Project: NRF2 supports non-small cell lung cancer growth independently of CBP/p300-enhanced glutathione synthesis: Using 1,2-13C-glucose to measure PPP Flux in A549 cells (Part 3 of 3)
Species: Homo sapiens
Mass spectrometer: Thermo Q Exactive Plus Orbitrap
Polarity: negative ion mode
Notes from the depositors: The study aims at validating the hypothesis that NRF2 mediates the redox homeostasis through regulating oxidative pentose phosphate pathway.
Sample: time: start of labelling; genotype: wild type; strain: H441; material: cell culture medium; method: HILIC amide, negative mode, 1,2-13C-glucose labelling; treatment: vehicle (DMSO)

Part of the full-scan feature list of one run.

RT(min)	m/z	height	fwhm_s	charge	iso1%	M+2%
1.03	360.989	4.9e5	4	-	-	-
1.03	503.003	3.0e5	2	1	37	-
1.03	437.025	2.1e5	3	-	-	-
1.03	137.023	2.0e5	3	-	-	-
1.03	253.123	1.6e5	2	-	-	-
1.03	434.992	1.4e5	3	-	-	-
1.03	498.989	1.3e5	2	-	-	-
1.03	341.160	1.2e5	3	-	-	-
1.03	594.993	1.1e5	2	-	-	-
1.03	74.989	9.7e4	3	-	-	-
1.03	624.943	9.7e4	2	-	-	-
1.03	337.906	4.9e5	94	-	-	-
1.03	592.995	2.5e5	3	-	-	-
1.03	169.876	2.4e5	3	-	-	-
1.03	570.956	2.0e5	8	1	52	-
1.03	242.038	1.9e5	3	-	-	-
1.03	183.138	1.4e5	11	-	-	-
1.03	303.020	1.4e5	3	-	-	-
1.03	243.036	1.3e5	2	-	-	-
1.03	565.977	1.2e5	2	-	-	-
1.03	566.974	9.4e4	3	-	-	-
1.03	111.019	9.4e4	3	-	-	-
1.03	287.044	8.3e4	3	-	-	-
1.03	654.999	8.0e4	2	-	-	-
1.03	169.033	7.1e4	2	-	-	-
1.03	516.998	6.3e4	2	-	-	-
1.04	443.036	7.3e5	2	1	26	21
1.04	447.134	7.0e5	3	1	20	-
1.04	263.165	5.7e5	4	1	19	-
1.04	159.065	4.0e5	4	-	-	-
1.04	317.037	3.9e5	3	1	25	-
1.04	531.023	3.0e5	3	-	-	-
1.04	357.006	1.9e5	2	-	-	-
1.04	363.042	1.4e5	2	-	-	-
1.04	112.039	1.2e5	1	-	-	-
1.04	125.990	1.0e5	3	-	-	-
1.04	307.011	9.4e4	3	-	-	-
1.04	220.995	6.5e4	2	-	-	-
1.04	200.999	6.2e4	4	-	-	-
1.04	136.015	2.6e5	2	-	-	-
